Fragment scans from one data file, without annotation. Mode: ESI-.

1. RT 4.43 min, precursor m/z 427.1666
59.0127 -> 57
78.9577 -> 1000
79.9568 -> 28
87.0074 -> 37
96.9681 -> 917
98.9381 -> 30
99.9248 -> 50
113.9253 -> 81
115.9196 -> 39
116.9270 -> 63
134.0458 -> 141
135.0505 -> 109
158.9249 -> 337
272.9581 -> 36
323.1459 -> 40
329.0501 -> 32
329.1924 -> 73
409.0141 -> 28

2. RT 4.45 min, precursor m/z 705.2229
99.9246 -> 32
116.9270 -> 1000
117.9270 -> 53

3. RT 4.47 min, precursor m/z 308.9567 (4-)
87.0077 -> 1000
88.0110 -> 55
96.9589 -> 58
96.9681 -> 49
98.0600 -> 124
100.0391 -> 58
116.9272 -> 74
126.0606 -> 70
134.0459 -> 230
134.8931 -> 60
143.0452 -> 46
160.8916 -> 64
170.0461 -> 203
188.8650 -> 61
199.8506 -> 153
292.8068 -> 60
324.7997 -> 88
478.9297 -> 156

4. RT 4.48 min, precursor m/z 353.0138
78.9577 -> 62
79.9560 -> 765
80.9640 -> 303
93.0337 -> 1000
116.9270 -> 37
156.9963 -> 64
180.0580 -> 32
181.0636 -> 41
184.0527 -> 35
195.0430 -> 366
196.0501 -> 33
197.0593 -> 34
245.0955 -> 42
271.0743 -> 86
272.0838 -> 98
273.0934 -> 243
289.0875 -> 152
325.0563 -> 32

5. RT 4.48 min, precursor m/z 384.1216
59.0127 -> 86
78.9576 -> 1000
79.9560 -> 22
80.9640 -> 29
90.0343 -> 22
96.9680 -> 210
100.9328 -> 24
112.0392 -> 27
115.9195 -> 78
116.9283 -> 41
122.9835 -> 111
126.0592 -> 107
134.0457 -> 24
150.0019 -> 99
235.0009 -> 31
260.1299 -> 28
384.1197 -> 70

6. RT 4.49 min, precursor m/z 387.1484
59.0127 -> 477
78.9577 -> 618
79.9560 -> 62
80.9640 -> 81
90.9380 -> 1000
92.9269 -> 51
96.9589 -> 97
96.9682 -> 197
115.9196 -> 86
116.9272 -> 232
126.0593 -> 83
141.0157 -> 201
150.0020 -> 57
210.8217 -> 48
216.8567 -> 53
253.9240 -> 53
301.0275 -> 73
329.1912 -> 67

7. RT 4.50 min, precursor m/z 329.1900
57.0336 -> 47
59.0126 -> 288
74.0242 -> 56
78.9576 -> 1000
79.9568 -> 55
80.9640 -> 109
92.9269 -> 66
96.9589 -> 69
96.9683 -> 161
116.9272 -> 136
171.1028 -> 50
188.8660 -> 48
208.8258 -> 160
210.8217 -> 69
229.1341 -> 54
269.0691 -> 56
301.0163 -> 48
329.1909 -> 159

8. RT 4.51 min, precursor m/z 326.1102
57.0336 -> 23
59.0128 -> 96
74.0235 -> 43
78.9577 -> 103
80.9640 -> 25
96.9593 -> 49
116.9269 -> 43
126.0593 -> 22
134.0457 -> 1000
135.0493 -> 23
150.0002 -> 56
183.0118 -> 45
208.8249 -> 21
266.0901 -> 20

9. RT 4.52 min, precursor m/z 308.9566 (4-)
87.0075 -> 1000
88.0110 -> 38
96.9589 -> 49
96.9681 -> 46
98.0598 -> 135
116.9268 -> 59
126.0602 -> 66
134.0456 -> 203
134.8939 -> 52
150.0000 -> 38
170.0456 -> 193
188.8668 -> 78
199.8502 -> 144
230.1390 -> 40
271.8577 -> 38
292.8117 -> 58
324.7981 -> 85
478.9301 -> 138

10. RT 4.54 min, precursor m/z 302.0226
59.0126 -> 182
78.9576 -> 359
80.9638 -> 397
96.9679 -> 102
111.0187 -> 166
124.0061 -> 43
126.0591 -> 1000
127.0635 -> 47
149.9998 -> 796
151.0050 -> 40
158.9248 -> 61
223.0293 -> 68
224.1658 -> 57
267.9638 -> 49
282.0379 -> 40
283.9949 -> 198
284.9742 -> 87
284.9949 -> 47

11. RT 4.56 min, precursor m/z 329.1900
59.0127 -> 257
78.9576 -> 1000
79.9560 -> 56
80.9640 -> 94
96.9589 -> 73
96.9682 -> 121
99.9248 -> 45
116.9270 -> 222
138.0189 -> 55
149.9999 -> 465
151.0032 -> 178
151.9959 -> 63
171.1028 -> 74
188.8660 -> 64
208.8249 -> 112
227.0594 -> 51
269.0691 -> 106
314.9018 -> 161

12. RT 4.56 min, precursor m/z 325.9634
59.0127 -> 58
78.9578 -> 73
79.9560 -> 20
96.9589 -> 25
99.9248 -> 30
116.9272 -> 34
134.0458 -> 461
150.0001 -> 1000
151.0052 -> 51
151.9954 -> 30
183.0117 -> 21

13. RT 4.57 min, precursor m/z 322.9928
59.0129 -> 21
74.0235 -> 74
78.9578 -> 127
80.9643 -> 21
96.9592 -> 21
96.9682 -> 67
99.9249 -> 52
100.0031 -> 29
150.0001 -> 1000
151.0033 -> 37

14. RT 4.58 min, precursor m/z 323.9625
59.0127 -> 31
74.0236 -> 24
78.9577 -> 135
80.9640 -> 26
96.9588 -> 22
96.9680 -> 56
99.9248 -> 134
116.9272 -> 25
150.0001 -> 1000
151.0054 -> 80
151.9954 -> 24
223.0250 -> 21

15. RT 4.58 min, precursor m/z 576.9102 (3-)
128.0349 -> 548
143.0451 -> 751
169.0598 -> 143
179.0457 -> 231
210.0875 -> 200
236.0642 -> 250
254.0761 -> 196
272.0894 -> 414
292.8121 -> 661
294.0692 -> 164
304.0612 -> 214
306.0746 -> 241
309.8105 -> 396
310.8199 -> 185
324.7992 -> 901
326.0404 -> 280
328.0591 -> 356
558.8959 -> 1000

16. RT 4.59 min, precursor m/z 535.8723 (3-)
116.9270 -> 71
128.0347 -> 201
143.0453 -> 295
152.9946 -> 74
179.0457 -> 83
210.0875 -> 88
254.0761 -> 68
272.0889 -> 107
292.8115 -> 527
306.0746 -> 70
309.8105 -> 616
310.8199 -> 195
311.9581 -> 108
324.7985 -> 1000
408.0125 -> 57
517.9827 -> 396
518.9831 -> 60
535.8721 -> 331

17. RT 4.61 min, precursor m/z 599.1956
78.9578 -> 457
87.0076 -> 266
96.9681 -> 102
98.0597 -> 35
116.9270 -> 34
128.0346 -> 42
143.0452 -> 41
152.9950 -> 755
170.0458 -> 62
223.0009 -> 34
240.9835 -> 31
241.0118 -> 412
283.2264 -> 39
283.2627 -> 1000
284.2680 -> 62
290.0877 -> 36
315.0467 -> 140
419.2549 -> 33

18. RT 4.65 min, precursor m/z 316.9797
59.0127 -> 274
78.9578 -> 40
79.9561 -> 76
80.9641 -> 849
116.9270 -> 38
162.0128 -> 227
177.0361 -> 1000
178.0393 -> 49
196.8929 -> 39
237.0600 -> 53
238.1809 -> 84

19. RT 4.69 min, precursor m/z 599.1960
78.9578 -> 427
87.0076 -> 218
96.9589 -> 24
96.9681 -> 104
98.0597 -> 36
116.9273 -> 64
128.0346 -> 41
143.0452 -> 44
152.9948 -> 761
167.0439 -> 23
170.0458 -> 49
223.0009 -> 30
241.0117 -> 416
283.2625 -> 1000
284.2685 -> 73
301.0163 -> 22
315.0461 -> 148
419.2549 -> 31

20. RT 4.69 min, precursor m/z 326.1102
59.0126 -> 119
78.9577 -> 103
80.9642 -> 42
96.9589 -> 45
99.9248 -> 30
116.9270 -> 32
134.0456 -> 1000
149.9999 -> 200
183.0117 -> 46

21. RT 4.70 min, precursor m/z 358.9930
59.0127 -> 250
74.9894 -> 58
78.9577 -> 525
79.9560 -> 327
80.9640 -> 147
81.9521 -> 78
83.0494 -> 52
90.9378 -> 246
91.0209 -> 178
96.9589 -> 64
96.9681 -> 114
111.0804 -> 58
116.9269 -> 199
124.0061 -> 151
140.0106 -> 52
342.9643 -> 1000
343.9612 -> 130
358.9882 -> 144

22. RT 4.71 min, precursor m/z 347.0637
59.0127 -> 480
61.9876 -> 32
78.9577 -> 515
79.9560 -> 68
80.9641 -> 141
90.9324 -> 53
96.9590 -> 89
96.9679 -> 180
99.9248 -> 32
115.9196 -> 32
116.9270 -> 73
124.0065 -> 101
125.0234 -> 42
143.0452 -> 39
154.9471 -> 59
171.1005 -> 1000
172.1043 -> 66
288.7926 -> 48

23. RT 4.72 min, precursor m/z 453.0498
59.0127 -> 25
71.9900 -> 36
74.0057 -> 1000
78.9577 -> 199
79.9561 -> 57
80.9640 -> 21
86.0235 -> 33
96.9589 -> 112
96.9681 -> 134
116.9271 -> 43
152.9946 -> 35
158.0597 -> 22
171.0590 -> 53
192.0484 -> 726
193.0497 -> 36
229.1335 -> 66
255.2322 -> 38
352.0400 -> 75

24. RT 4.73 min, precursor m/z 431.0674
59.0127 -> 72
74.0058 -> 806
78.9577 -> 441
96.9681 -> 1000
97.9306 -> 42
98.9381 -> 26
113.9251 -> 41
114.9148 -> 31
116.9266 -> 46
165.0544 -> 166
171.0596 -> 47
171.1004 -> 21
192.0484 -> 650
193.0526 -> 25

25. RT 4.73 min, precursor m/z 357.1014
59.0128 -> 86
78.9578 -> 926
79.9561 -> 1000
80.9641 -> 141
96.9683 -> 216
116.9271 -> 106
124.0061 -> 41
150.0671 -> 21
163.0754 -> 75
233.1555 -> 135
237.0916 -> 29
243.0326 -> 139
277.1448 -> 28
301.0163 -> 24
357.0991 -> 563

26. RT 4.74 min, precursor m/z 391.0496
59.0128 -> 43
71.9900 -> 44
74.0057 -> 1000
78.9577 -> 60
87.0075 -> 118
96.9684 -> 21
99.9245 -> 25
171.0596 -> 71
192.0486 -> 890
193.0500 -> 44
250.0084 -> 35
289.0995 -> 25

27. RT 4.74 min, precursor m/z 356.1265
59.0127 -> 53
78.9577 -> 1000
79.9560 -> 323
80.9638 -> 63
96.9680 -> 195
116.9269 -> 67
124.0061 -> 20
134.0457 -> 22
233.1564 -> 45
243.0318 -> 44
301.0107 -> 22

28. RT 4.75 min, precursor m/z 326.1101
59.0127 -> 118
78.9577 -> 132
79.9560 -> 31
80.9639 -> 39
96.9592 -> 40
96.9681 -> 32
116.9270 -> 27
134.0457 -> 1000
135.0493 -> 25
150.0001 -> 123
183.0121 -> 33
301.0163 -> 21

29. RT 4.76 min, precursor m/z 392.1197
59.0126 -> 122
61.9871 -> 28
74.0056 -> 663
75.0089 -> 37
76.0020 -> 53
78.9577 -> 221
80.9640 -> 38
87.0073 -> 1000
96.9589 -> 47
96.9681 -> 38
98.0596 -> 170
116.9269 -> 84
170.0450 -> 104
171.0596 -> 39
192.0483 -> 456
193.0520 -> 264
194.0441 -> 27
301.0163 -> 42

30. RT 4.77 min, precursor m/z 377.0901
59.0128 -> 113
71.0125 -> 38
78.9578 -> 234
79.9560 -> 39
80.9642 -> 1000
96.9594 -> 69
96.9681 -> 78
99.9248 -> 22
116.9272 -> 391
117.9269 -> 31
134.9752 -> 22
168.9207 -> 31
212.9106 -> 38
284.9742 -> 22
297.1132 -> 20
301.0219 -> 26
342.9578 -> 58
358.9973 -> 31

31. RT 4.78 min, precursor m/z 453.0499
59.0127 -> 41
71.9900 -> 32
74.0057 -> 1000
78.9577 -> 312
79.9560 -> 52
80.9640 -> 42
86.0235 -> 48
91.0545 -> 37
96.9590 -> 151
96.9681 -> 151
99.9248 -> 34
116.9274 -> 73
152.9944 -> 68
171.0590 -> 76
192.0485 -> 647
229.1341 -> 67
255.2316 -> 84
352.0400 -> 75

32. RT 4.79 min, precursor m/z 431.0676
59.0127 -> 167
74.0058 -> 752
78.9578 -> 608
79.9560 -> 41
80.9640 -> 35
96.9590 -> 149
96.9682 -> 1000
97.9296 -> 33
99.9248 -> 32
113.9253 -> 40
114.9331 -> 29
116.9271 -> 111
152.9946 -> 41
165.0550 -> 118
171.0596 -> 43
171.1004 -> 30
192.0485 -> 627
255.2322 -> 67

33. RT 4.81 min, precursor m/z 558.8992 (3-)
128.0347 -> 220
143.0452 -> 262
146.0449 -> 36
152.9945 -> 37
169.0590 -> 51
179.0455 -> 86
210.0875 -> 86
254.0763 -> 88
272.0890 -> 201
283.2622 -> 90
292.8116 -> 533
304.0597 -> 67
309.8107 -> 434
310.8202 -> 176
324.7986 -> 1000
352.8345 -> 40
426.8571 -> 78
558.8942 -> 325

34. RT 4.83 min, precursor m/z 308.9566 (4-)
87.0074 -> 1000
88.0110 -> 38
89.0230 -> 33
96.9589 -> 44
98.0596 -> 127
116.9269 -> 63
128.0346 -> 37
134.0454 -> 172
134.8944 -> 50
143.0452 -> 47
170.0453 -> 219
188.8667 -> 59
199.8499 -> 104
247.8580 -> 33
271.8577 -> 39
292.8114 -> 54
324.7968 -> 71
478.9295 -> 155

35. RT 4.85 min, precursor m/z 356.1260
59.0126 -> 154
74.0235 -> 30
78.9576 -> 1000
79.9558 -> 138
80.9640 -> 74
96.9680 -> 312
99.9248 -> 52
116.9269 -> 131
124.0061 -> 68
125.1375 -> 22
126.1440 -> 86
134.0457 -> 67
150.0020 -> 27
212.0495 -> 23
217.2206 -> 24
237.0876 -> 22
301.0275 -> 32

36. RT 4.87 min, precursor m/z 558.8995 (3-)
128.0346 -> 387
143.0452 -> 499
146.0452 -> 50
169.0595 -> 88
179.0459 -> 165
210.0874 -> 139
254.0760 -> 199
272.0889 -> 398
283.2618 -> 118
292.8115 -> 518
304.0611 -> 105
306.0732 -> 56
309.8107 -> 436
310.8200 -> 204
324.7987 -> 1000
337.0407 -> 69
426.8567 -> 79
558.8942 -> 335

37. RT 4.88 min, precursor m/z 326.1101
59.0127 -> 130
78.9577 -> 123
79.9560 -> 31
80.9640 -> 35
96.9589 -> 62
96.9682 -> 55
99.9248 -> 24
116.9270 -> 28
134.0458 -> 1000
135.0493 -> 36
150.0002 -> 116
183.0126 -> 42

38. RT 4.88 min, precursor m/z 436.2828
59.0126 -> 57
74.0235 -> 81
78.9576 -> 1000
80.9640 -> 38
87.0074 -> 30
96.9691 -> 49
116.9267 -> 60
125.1390 -> 34
126.1440 -> 118
140.0105 -> 353
152.9943 -> 320
196.0380 -> 382
239.2375 -> 339
255.2322 -> 51
301.0219 -> 28
375.2271 -> 41
418.9601 -> 42
436.2789 -> 325

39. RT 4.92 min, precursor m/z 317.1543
58.0289 -> 127
59.0126 -> 769
78.9576 -> 243
79.9559 -> 115
80.9639 -> 1000
96.9681 -> 67
116.9269 -> 236
125.0354 -> 38
140.0711 -> 46
162.0124 -> 175
177.0359 -> 937
178.0392 -> 42
178.0877 -> 52
178.8838 -> 49
193.1333 -> 44
196.8922 -> 221
237.0602 -> 44
243.1180 -> 40

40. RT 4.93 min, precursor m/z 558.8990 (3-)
128.0345 -> 835
143.0451 -> 1000
146.0448 -> 144
169.0598 -> 137
179.0456 -> 309
210.0873 -> 339
254.0761 -> 448
272.0886 -> 894
273.0891 -> 152
283.2618 -> 155
285.1335 -> 216
292.8115 -> 540
304.0611 -> 206
309.8104 -> 421
310.8196 -> 194
324.7987 -> 907
337.0422 -> 155
558.8946 -> 322

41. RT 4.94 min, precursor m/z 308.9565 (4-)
87.0076 -> 1000
96.9589 -> 35
96.9683 -> 109
98.0597 -> 135
116.9267 -> 55
134.0458 -> 181
134.8927 -> 37
143.0452 -> 49
170.0458 -> 204
188.8632 -> 42
199.8506 -> 96
230.1353 -> 33
247.8580 -> 34
271.8577 -> 38
292.8117 -> 49
310.8199 -> 34
324.7985 -> 77
478.9311 -> 129

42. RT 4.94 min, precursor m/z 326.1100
59.0127 -> 143
78.9576 -> 114
79.9558 -> 56
80.9640 -> 39
96.9592 -> 42
96.9681 -> 29
116.9270 -> 25
134.0458 -> 1000
135.0493 -> 29
150.0001 -> 88
183.0121 -> 34

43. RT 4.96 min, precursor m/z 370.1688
59.0128 -> 79
78.9579 -> 148
79.9560 -> 25
93.0337 -> 21
96.9681 -> 35
116.9270 -> 54
124.0064 -> 62
134.0457 -> 23
156.9942 -> 26
251.1110 -> 570
252.1145 -> 38
283.1344 -> 1000
284.1390 -> 92

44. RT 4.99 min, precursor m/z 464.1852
59.0127 -> 86
78.9578 -> 1000
91.0545 -> 46
96.9593 -> 155
96.9684 -> 163
115.9196 -> 84
116.9270 -> 72
130.0855 -> 165
140.0108 -> 236
152.9948 -> 120
156.0650 -> 325
196.0380 -> 102
224.1781 -> 46
255.1140 -> 79
268.1664 -> 104
280.8569 -> 52
281.2457 -> 141
403.2591 -> 53

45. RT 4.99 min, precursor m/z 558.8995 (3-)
128.0345 -> 795
143.0451 -> 946
146.0447 -> 112
169.0595 -> 112
179.0454 -> 295
210.0874 -> 304
254.0761 -> 379
272.0886 -> 746
273.0936 -> 117
283.2623 -> 199
285.1332 -> 111
292.8116 -> 605
304.0612 -> 182
309.8106 -> 465
310.8198 -> 205
324.7989 -> 1000
337.0428 -> 106
558.8941 -> 377

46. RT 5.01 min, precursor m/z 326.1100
59.0128 -> 130
74.0235 -> 22
78.9578 -> 111
79.9558 -> 48
80.9640 -> 44
96.9591 -> 67
96.9681 -> 27
99.9248 -> 23
116.9270 -> 32
134.0458 -> 1000
135.0493 -> 25
150.0000 -> 23
183.0123 -> 53
281.1856 -> 29

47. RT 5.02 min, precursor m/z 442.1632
59.0127 -> 25
78.9577 -> 1000
79.9560 -> 29
96.9681 -> 182
116.9270 -> 35
150.0414 -> 180
158.9249 -> 258
272.9581 -> 21
344.0377 -> 28

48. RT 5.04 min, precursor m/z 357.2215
57.0336 -> 39
59.0128 -> 357
61.9871 -> 37
78.9579 -> 1000
79.9561 -> 343
80.9642 -> 320
96.9589 -> 38
96.9681 -> 250
99.9248 -> 65
115.9196 -> 39
116.9273 -> 365
124.0061 -> 79
192.9576 -> 54
214.8955 -> 55
231.0827 -> 121
233.1555 -> 38
237.0876 -> 87
301.0163 -> 46

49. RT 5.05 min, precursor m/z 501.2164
59.0127 -> 28
78.9578 -> 110
79.9560 -> 38
96.9589 -> 1000
116.9270 -> 31
128.0346 -> 26
152.9946 -> 21
303.2318 -> 29
501.2141 -> 473

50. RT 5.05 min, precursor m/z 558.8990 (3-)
128.0345 -> 569
143.0451 -> 709
146.0449 -> 78
169.0621 -> 88
179.0455 -> 220
210.0875 -> 218
254.0759 -> 303
272.0889 -> 572
281.2481 -> 85
283.2621 -> 247
292.8115 -> 593
304.0623 -> 144
309.8105 -> 492
310.8197 -> 202
324.7986 -> 1000
337.0435 -> 113
426.8573 -> 79
558.8939 -> 356

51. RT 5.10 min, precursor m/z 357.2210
57.0336 -> 56
59.0126 -> 367
78.9577 -> 1000
79.9561 -> 445
80.9638 -> 260
96.9589 -> 75
96.9681 -> 297
116.9272 -> 287
121.0278 -> 70
124.0061 -> 101
214.8955 -> 70
216.9631 -> 74
231.0827 -> 145
237.0876 -> 73
276.8232 -> 46
282.9963 -> 61
299.0247 -> 74
301.0163 -> 101

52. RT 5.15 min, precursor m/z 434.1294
59.0126 -> 127
61.9871 -> 34
78.9576 -> 554
79.9560 -> 59
80.9640 -> 43
87.0073 -> 1000
96.9586 -> 100
96.9683 -> 109
98.0596 -> 139
116.9270 -> 74
120.8935 -> 21
124.0061 -> 21
152.9943 -> 673
170.0458 -> 36
260.0263 -> 23
300.9995 -> 31
301.0331 -> 28
318.2203 -> 20

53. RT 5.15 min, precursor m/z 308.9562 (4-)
87.0076 -> 1000
88.0110 -> 38
96.9592 -> 65
96.9681 -> 52
98.0599 -> 139
116.9272 -> 53
128.0346 -> 35
134.0458 -> 173
134.8944 -> 40
143.0452 -> 53
170.0458 -> 203
188.8659 -> 37
199.8499 -> 69
247.8580 -> 35
291.1971 -> 54
292.8118 -> 43
324.7970 -> 68
478.9289 -> 125

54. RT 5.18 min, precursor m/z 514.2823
78.9579 -> 357
79.9560 -> 13
80.9640 -> 8
96.9683 -> 52
106.9796 -> 7
116.9273 -> 19
124.0064 -> 22
128.0346 -> 11
143.0452 -> 13
152.9945 -> 8
241.0115 -> 155
259.0222 -> 19
352.2212 -> 19
514.2809 -> 1000

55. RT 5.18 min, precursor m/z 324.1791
59.0129 -> 68
78.9580 -> 32
181.1581 -> 111
224.1639 -> 26
225.1470 -> 175
236.1609 -> 23
242.1767 -> 440
243.1830 -> 25
244.1309 -> 47
246.1451 -> 61
264.1577 -> 1000
265.1606 -> 64

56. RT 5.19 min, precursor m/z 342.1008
59.0128 -> 46
78.9578 -> 210
79.9560 -> 25
84.9375 -> 34
96.9681 -> 156
99.9248 -> 344
100.9327 -> 151
115.9196 -> 286
116.9270 -> 1000
117.9269 -> 54
125.9273 -> 31
134.0457 -> 76
142.9296 -> 21
280.0997 -> 42
312.0885 -> 24
324.0888 -> 313
325.0934 -> 45
342.0995 -> 130

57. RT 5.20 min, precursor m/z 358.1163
59.0126 -> 975
78.9575 -> 106
79.9568 -> 46
80.9640 -> 36
90.9324 -> 42
92.9267 -> 65
96.9681 -> 33
114.9569 -> 35
116.9270 -> 50
121.0290 -> 1000
122.0315 -> 603
181.0631 -> 55
182.0690 -> 90
224.1667 -> 111
226.0591 -> 78
331.0901 -> 58
342.9578 -> 45
358.1154 -> 78

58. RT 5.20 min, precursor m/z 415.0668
59.0127 -> 140
74.0058 -> 57
78.9576 -> 285
79.9568 -> 39
80.9640 -> 49
96.9589 -> 51
96.9682 -> 77
116.9270 -> 105
120.0108 -> 37
121.0278 -> 1000
122.0317 -> 32
152.9946 -> 31
181.0636 -> 72
192.0487 -> 32
225.0563 -> 88
313.0711 -> 72
357.0630 -> 406
358.0645 -> 32

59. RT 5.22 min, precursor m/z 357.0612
59.0127 -> 69
78.9577 -> 59
121.0278 -> 1000
122.0317 -> 44
122.9572 -> 20
181.0660 -> 88
225.0560 -> 66
232.1344 -> 37
357.0628 -> 34

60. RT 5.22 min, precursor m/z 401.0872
59.0127 -> 26
78.9578 -> 66
96.9682 -> 31
121.0278 -> 1000
122.0318 -> 32
181.0658 -> 65
225.0560 -> 91
313.0728 -> 257
314.0743 -> 21
357.0631 -> 38
401.0835 -> 22

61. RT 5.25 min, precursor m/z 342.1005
59.0126 -> 155
78.9576 -> 625
79.9561 -> 96
80.9639 -> 103
90.0334 -> 57
96.9589 -> 66
96.9681 -> 206
99.9246 -> 342
100.9328 -> 148
115.9194 -> 290
116.9269 -> 1000
117.9269 -> 61
134.0456 -> 353
149.9999 -> 276
171.1030 -> 196
190.9902 -> 77
324.0897 -> 298
342.1048 -> 100

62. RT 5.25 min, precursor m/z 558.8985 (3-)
128.0346 -> 798
143.0451 -> 1000
146.0449 -> 117
169.0598 -> 178
175.0178 -> 108
179.0456 -> 320
185.0380 -> 73
210.0875 -> 313
254.0762 -> 439
272.0887 -> 791
273.0890 -> 83
283.2625 -> 89
286.0514 -> 80
292.8115 -> 127
304.0612 -> 220
309.8106 -> 110
324.7988 -> 220
558.8943 -> 77

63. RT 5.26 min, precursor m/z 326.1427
59.0127 -> 117
61.9870 -> 34
78.9577 -> 83
79.9560 -> 98
80.9640 -> 89
92.0495 -> 48
96.9589 -> 21
106.9798 -> 53
116.9268 -> 37
134.0456 -> 1000
135.0493 -> 23
183.0120 -> 42
200.0377 -> 448
270.0800 -> 37
326.1409 -> 556

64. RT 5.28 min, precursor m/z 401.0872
59.0128 -> 35
78.9578 -> 68
87.0442 -> 21
96.9682 -> 23
121.0278 -> 1000
122.0315 -> 31
181.0659 -> 70
225.0557 -> 105
313.0724 -> 267
314.0730 -> 20
357.0609 -> 33
401.0858 -> 22

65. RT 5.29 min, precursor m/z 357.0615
59.0126 -> 136
78.9576 -> 214
79.9558 -> 54
80.9639 -> 72
86.0603 -> 27
95.9511 -> 25
96.9679 -> 52
116.9267 -> 79
121.0290 -> 1000
122.0317 -> 37
124.0061 -> 40
134.0457 -> 26
181.0656 -> 83
225.0550 -> 70
232.1346 -> 41
313.0734 -> 24
339.2651 -> 24
357.0628 -> 36

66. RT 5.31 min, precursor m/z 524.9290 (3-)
128.0348 -> 28
143.0452 -> 47
152.9945 -> 1000
153.9987 -> 33
171.0042 -> 38
280.8616 -> 64
306.0757 -> 22
336.8825 -> 22
394.8896 -> 51
437.2686 -> 142
438.2721 -> 42
506.9221 -> 169

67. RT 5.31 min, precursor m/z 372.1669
59.0127 -> 360
63.9435 -> 145
64.9515 -> 509
71.9900 -> 74
74.0057 -> 1000
78.9577 -> 411
79.9561 -> 204
80.9640 -> 134
96.9589 -> 66
96.9681 -> 113
116.9270 -> 146
124.0061 -> 113
124.8765 -> 194
149.0606 -> 161
216.9631 -> 57
253.1612 -> 68
285.1352 -> 228
295.2037 -> 123

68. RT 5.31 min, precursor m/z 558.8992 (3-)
128.0345 -> 819
143.0450 -> 1000
146.0449 -> 115
153.0657 -> 78
169.0596 -> 180
175.0176 -> 113
179.0455 -> 310
210.0872 -> 315
254.0759 -> 454
272.0885 -> 793
273.0935 -> 91
283.2621 -> 146
286.0508 -> 95
292.8111 -> 192
304.0607 -> 203
309.8160 -> 149
324.7984 -> 318
558.8943 -> 102

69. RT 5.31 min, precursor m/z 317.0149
59.0126 -> 1000
61.9876 -> 49
78.9576 -> 470
79.9559 -> 113
80.9639 -> 751
96.9589 -> 71
96.9688 -> 136
116.9267 -> 221
125.0339 -> 52
141.0155 -> 38
152.9946 -> 39
162.0126 -> 120
177.0359 -> 602
190.9846 -> 38
196.8952 -> 236
207.9497 -> 38
234.9739 -> 49
237.0602 -> 49

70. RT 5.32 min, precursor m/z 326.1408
59.0127 -> 156
61.9872 -> 42
78.9579 -> 95
79.9560 -> 59
80.9638 -> 55
92.0494 -> 21
96.9589 -> 31
99.9248 -> 25
105.0694 -> 26
114.9821 -> 22
116.9270 -> 39
134.0458 -> 1000
149.0598 -> 154
150.0634 -> 49
183.0129 -> 43
200.0385 -> 141
301.0219 -> 25
326.1412 -> 237

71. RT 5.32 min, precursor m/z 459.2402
59.0127 -> 199
78.9577 -> 479
79.9560 -> 83
80.9640 -> 68
96.9589 -> 105
96.9681 -> 94
116.9270 -> 77
121.0290 -> 222
135.0438 -> 280
149.0592 -> 153
150.0553 -> 72
151.0629 -> 118
152.9942 -> 498
179.0330 -> 111
235.1437 -> 1000
236.1499 -> 82
283.2642 -> 116
313.0735 -> 119

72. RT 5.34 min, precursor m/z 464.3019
59.0127 -> 25
61.9871 -> 20
74.0236 -> 824
78.9578 -> 591
96.9590 -> 124
96.9681 -> 31
116.9272 -> 38
140.0109 -> 160
152.9944 -> 65
196.0381 -> 79
224.0701 -> 28
239.2380 -> 22
267.2686 -> 43
282.2516 -> 22
283.2622 -> 22
402.2964 -> 54
403.2590 -> 34
464.2973 -> 1000

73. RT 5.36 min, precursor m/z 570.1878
78.9578 -> 401
96.9682 -> 45
143.0455 -> 23
152.9945 -> 1000
153.9989 -> 34
171.0042 -> 30
196.0556 -> 51
253.1263 -> 286
254.1268 -> 25
255.2317 -> 49

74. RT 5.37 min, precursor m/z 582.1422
59.0127 -> 154
78.9577 -> 249
116.9270 -> 26
128.0346 -> 27
152.9944 -> 150
168.0426 -> 28
198.9640 -> 71
216.9761 -> 74
224.0701 -> 34
242.0796 -> 23
281.2459 -> 112
282.2513 -> 147
283.2624 -> 1000
284.0161 -> 24
284.2690 -> 47
311.0605 -> 60
328.0067 -> 58
453.0983 -> 27

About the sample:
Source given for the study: Rattus norvegicus
MS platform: Thermo Q Exactive HF-X Orbitrap
Preparation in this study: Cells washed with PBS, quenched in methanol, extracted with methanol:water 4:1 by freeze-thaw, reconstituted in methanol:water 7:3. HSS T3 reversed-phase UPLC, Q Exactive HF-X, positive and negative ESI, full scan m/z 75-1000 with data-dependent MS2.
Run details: method: negative ion mode, reversed phase HSS T3; chromatography: Reversed phase; ACQUITY UPLC HSS T3 (100 x 2.1mm,1.8um); material: Rat H9C2 cell line
Study: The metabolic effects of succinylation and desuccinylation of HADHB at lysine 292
